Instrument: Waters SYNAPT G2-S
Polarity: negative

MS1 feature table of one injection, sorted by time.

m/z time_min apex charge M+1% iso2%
177.903 3.94 7.6e2 - - -
203.083 3.94 4.6e2 - - -
199.851 3.94 4.3e2 - - -
294.832 3.94 3.5e2 - - -
154.895 3.94 3.2e2 - - -
162.893 3.94 3.0e2 - - -
405.176 4.00 1.6e3 - - -
274.824 4.00 6.8e2 - - -
510.043 4.00 6.5e2 - - -
429.176 4.00 6.1e2 - - -
509.719 4.00 6.0e2 - - -
541.030 4.00 5.1e2 - - -
256.852 4.00 3.8e2 - - -
153.092 4.08 1.5e3 - - -
377.182 4.08 1.4e3 - - -
291.052 4.08 1.2e3 - - -
168.890 4.08 7.8e2 - - -
242.996 4.08 6.2e2 - - -
292.094 4.08 4.7e2 - - -
149.060 4.08 4.6e2 - - -
478.969 4.14 1.0e3 - - -
559.112 4.14 8.9e2 - - -
137.061 4.14 6.2e2 - - -
458.805 4.14 4.8e2 - - -
219.846 4.14 4.4e2 - - -
427.006 4.14 3.4e2 - - -
306.995 4.22 1.0e3 - - -
516.740 4.22 3.6e2 - - -
201.113 4.28 1.8e3 - - -
391.105 4.28 1.1e3 - - -
827.169 4.28 4.2e2 - - -
522.753 4.28 4.1e2 - - -
238.878 4.28 4.0e2 - - -
480.784 4.28 4.0e2 - - -
374.809 4.36 1.4e3 - - -
363.073 4.36 1.1e3 - - -
265.106 4.36 8.2e2 - - -
527.084 4.36 7.7e2 - - -
227.038 4.36 6.4e2 - - -
621.110 4.36 6.4e2 - - -
523.146 4.36 4.9e2 - - -
538.720 4.36 3.6e2 - - -
392.992 4.42 8.4e2 - - -
481.100 4.42 8.3e2 - - -
381.026 4.42 7.6e2 - - -
470.791 4.42 4.3e2 - - -
213.887 4.42 4.1e2 - - -
637.142 4.42 3.5e2 - - -
445.208 4.42 3.4e2 - - -
229.143 4.42 3.2e2 - - -
477.142 4.48 1.1e3 - - -
555.115 4.48 9.2e2 - - -
393.159 4.48 7.3e2 - - -
218.867 4.48 6.6e2 - - -
253.144 4.48 5.5e2 - - -
364.181 4.48 5.0e2 - - -
287.058 4.48 4.8e2 - - -
529.070 4.48 3.2e2 - - -
347.207 4.56 1.2e3 - - -
396.789 4.56 1.1e3 - - -
395.044 4.56 6.8e2 - - -
243.880 4.56 5.3e2 - - -
402.804 4.61 1.9e3 - - -
376.144 4.61 1.5e3 - - -
315.826 4.61 1.4e3 - - -
365.809 4.61 1.2e3 - - -
374.805 4.61 7.5e2 - - -
388.106 4.61 6.9e2 - - -
170.890 4.61 6.7e2 - - -
261.874 4.61 5.6e2 - - -
425.111 4.61 4.7e2 - - -
392.778 4.61 4.5e2 - - -
256.852 4.61 4.4e2 - - -
383.813 4.61 2.7e2 - - -
273.171 4.69 2.0e3 - - -
334.132 4.69 1.9e3 - - -
289.068 4.69 1.7e3 - - -
262.869 4.69 1.5e3 - - -
305.016 4.69 1.2e3 - - -
460.977 4.69 1.0e3 - - -
137.097 4.69 9.3e2 - - -
504.943 4.69 7.9e2 - - -
315.181 4.69 4.2e2 - - -
367.176 4.69 3.5e2 - - -
411.204 4.69 3.2e2 - - -
364.997 4.75 1.7e3 - - -
475.088 4.75 8.5e2 - - -
290.106 4.75 8.5e2 - - -
325.184 4.75 4.6e2 - - -
387.790 4.75 4.0e2 - - -
133.931 4.75 3.5e2 - - -
235.100 4.75 3.4e2 - - -
399.168 4.75 2.9e2 - - -
451.158 4.83 9.4e2 - - -
181.053 4.83 6.3e2 - - -
162.893 4.83 3.7e2 - - -
489.731 4.83 3.5e2 - - -
494.755 4.83 2.9e2 - - -
249.835 4.83 2.7e2 - - -
560.941 4.89 1.5e3 - - -
359.019 4.89 1.3e3 - - -
456.987 4.89 1.0e3 - - -
321.632 4.89 6.9e2 - - -
369.119 4.89 6.3e2 - - -
321.689 4.89 5.8e2 - - -
346.131 4.89 5.3e2 - - -
321.698 4.89 5.0e2 - - -
153.903 4.89 4.7e2 - - -
485.958 4.89 4.4e2 - - -
320.034 4.89 3.2e2 - - -
352.057 4.95 1.6e3 - - -
321.658 4.95 1.2e3 - - -
460.961 4.95 1.1e3 - - -
456.963 4.95 1.0e3 - - -
415.188 4.95 8.7e2 - - -
359.000 4.95 8.7e2 - - -
321.741 4.95 8.3e2 - - -
321.607 4.95 7.5e2 3 38 -
681.071 4.95 7.3e2 - - -
197.119 4.95 6.8e2 - - -
321.671 4.95 6.3e2 - - -
478.940 4.95 5.9e2 - - -
702.874 4.95 5.3e2 - - -
727.201 4.95 4.8e2 - - -
530.964 4.95 4.2e2 - - -
259.994 4.95 2.3e2 - - -
119.050 5.03 1.9e3 - - -
321.069 5.03 1.7e3 - - -
404.996 5.03 1.6e3 - - -
666.075 5.03 1.5e3 - - -
411.012 5.03 1.5e3 - - -
582.923 5.03 1.4e3 1 28 41
604.906 5.03 1.1e3 - - -
321.681 5.03 1.1e3 - - -
680.891 5.03 9.1e2 - - -
321.641 5.03 8.8e2 - - -
147.045 5.03 7.5e2 - - -
321.548 5.03 5.9e2 - - -
785.024 5.03 5.7e2 - - -
479.001 5.03 5.0e2 - - -
136.923 5.03 4.6e2 - - -
500.929 5.03 4.4e2 - - -
437.971 5.03 4.0e2 - - -
546.927 5.03 3.9e2 - - -
409.023 5.03 3.8e2 - - -
420.969 5.03 3.7e2 - - -
321.398 5.03 3.6e2 - - -
381.834 5.03 3.5e2 - - -
214.965 5.03 3.3e2 - - -
505.957 5.03 3.3e2 - - -
562.899 5.03 3.3e2 - - -
379.011 5.09 1.8e3 1 21 -
321.597 5.09 9.3e2 - - -
477.141 5.09 7.5e2 - - -
465.966 5.09 7.4e2 - - -
321.650 5.09 7.0e2 - - -
268.037 5.09 7.0e2 - - -
201.022 5.09 6.7e2 - - -
471.923 5.09 6.3e2 - - -
693.034 5.09 5.9e2 - - -
797.156 5.09 5.4e2 - - -
546.990 5.09 5.2e2 - - -
539.910 5.09 5.0e2 - - -
472.984 5.09 4.7e2 - - -
321.824 5.09 3.7e2 - - -
154.895 5.09 3.6e2 - - -
561.945 5.09 3.3e2 - - -
524.944 5.09 3.2e2 - - -
391.825 5.09 2.5e2 - - -
279.000 5.09 2.2e2 - - -
175.025 5.17 1.8e3 - - -
248.900 5.17 1.6e3 - - -
322.843 5.17 1.4e3 - - -
273.171 5.17 1.2e3 - - -
373.150 5.17 8.7e2 - - -
299.055 5.17 8.7e2 - - -
197.892 5.17 7.8e2 - - -
552.946 5.17 6.9e2 - - -
468.953 5.17 5.8e2 - - -
247.855 5.17 5.5e2 - - -
245.012 5.17 3.9e2 - - -
443.192 5.23 1.6e3 - - -
241.882 5.23 1.3e3 - - -
438.972 5.23 5.7e2 - - -
464.836 5.23 4.6e2 - - -
254.138 5.23 4.5e2 - - -
372.148 5.23 4.0e2 - - -
544.736 5.23 3.6e2 - - -
246.863 5.23 3.4e2 - - -
396.796 5.23 2.8e2 - - -
371.133 5.31 1.2e3 - - -
239.070 5.36 1.6e3 - - -
323.021 5.36 1.6e3 - - -
493.924 5.36 1.6e3 - - -
506.958 5.36 1.6e3 - - -
456.977 5.36 1.4e3 - - -
346.036 5.36 1.3e3 - - -
478.963 5.36 1.2e3 - - -
500.943 5.36 1.2e3 - - -
433.013 5.36 1.2e3 - - -
